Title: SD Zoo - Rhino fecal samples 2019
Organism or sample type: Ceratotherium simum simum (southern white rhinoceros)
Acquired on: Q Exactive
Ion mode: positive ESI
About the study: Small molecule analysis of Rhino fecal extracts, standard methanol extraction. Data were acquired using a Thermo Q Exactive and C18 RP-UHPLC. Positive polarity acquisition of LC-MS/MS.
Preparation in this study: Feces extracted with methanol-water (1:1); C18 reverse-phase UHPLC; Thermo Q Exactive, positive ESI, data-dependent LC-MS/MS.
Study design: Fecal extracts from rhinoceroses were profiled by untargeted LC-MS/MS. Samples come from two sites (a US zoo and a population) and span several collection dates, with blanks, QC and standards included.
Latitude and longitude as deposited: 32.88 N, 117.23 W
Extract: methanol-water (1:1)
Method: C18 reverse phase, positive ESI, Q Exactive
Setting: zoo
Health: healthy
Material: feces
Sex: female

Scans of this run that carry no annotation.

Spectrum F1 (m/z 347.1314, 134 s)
54.960,60 / 83.935,56 / 128.070,209 / 156.065,82 / 174.076,131 / 178.050,133 / 275.110,77 / 289.125,185 / 347.131,999

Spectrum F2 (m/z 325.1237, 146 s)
52.946,49 / 92.856,55 / 154.857,72 / 223.089,73 / 325.123,999

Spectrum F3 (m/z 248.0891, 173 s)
56.965,40 / 63.921,45 / 124.087,120 / 248.089,999

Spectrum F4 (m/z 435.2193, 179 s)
59.081,58 / 201.224,73 / 377.215,223 / 383.381,74 / 435.220,999

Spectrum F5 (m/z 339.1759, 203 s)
56.050,63 / 67.055,59 / 121.101,102 / 164.071,90 / 174.091,66 / 180.101,73 / 182.081,122 / 209.078,93 / 259.102,63 / 294.032,119 / 295.185,90 / 321.166,152 / 339.178,999

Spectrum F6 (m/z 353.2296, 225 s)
133.142,42 / 353.229,999

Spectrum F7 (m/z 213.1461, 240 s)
83.086,104 / 88.076,75 / 102.988,78 / 129.039,66 / 183.085,135 / 192.090,153 / 201.097,107 / 213.146,999

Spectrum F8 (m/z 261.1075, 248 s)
116.980,76 / 153.177,66 / 261.108,999

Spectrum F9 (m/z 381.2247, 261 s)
137.060,64 / 147.176,63 / 193.084,84 / 363.255,71 / 381.224,999

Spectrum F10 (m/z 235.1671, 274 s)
81.070,49 / 84.960,49 / 93.070,114 / 95.085,61 / 105.070,32 / 107.085,89 / 119.086,58 / 121.101,104 / 133.100,50 / 189.042,52 / 212.945,38 / 235.167,999

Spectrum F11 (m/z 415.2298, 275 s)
121.086,37 / 174.139,36 / 320.836,47 / 357.224,118 / 373.183,63 / 397.307,43 / 403.928,43 / 415.230,999

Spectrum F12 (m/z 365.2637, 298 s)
126.052,78 / 309.087,40 / 318.103,47 / 325.695,40 / 365.267,999

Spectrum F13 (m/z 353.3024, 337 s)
59.050,37 / 103.075,111 / 106.093,45 / 123.042,81 / 181.084,41 / 209.078,48 / 261.221,53 / 347.857,43 / 353.303,999

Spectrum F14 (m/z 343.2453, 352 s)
123.042,39 / 135.851,26 / 343.245,999

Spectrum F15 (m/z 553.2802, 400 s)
57.034,62 / 71.052,76 / 123.041,105 / 140.873,77 / 523.269,216 / 553.283,999

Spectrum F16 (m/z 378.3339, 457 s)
55.499,55 / 59.552,57 / 67.141,57 / 74.909,71 / 339.437,86 / 355.705,84 / 378.332,999

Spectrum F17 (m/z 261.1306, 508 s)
86.024,53 / 111.078,49 / 261.131,999
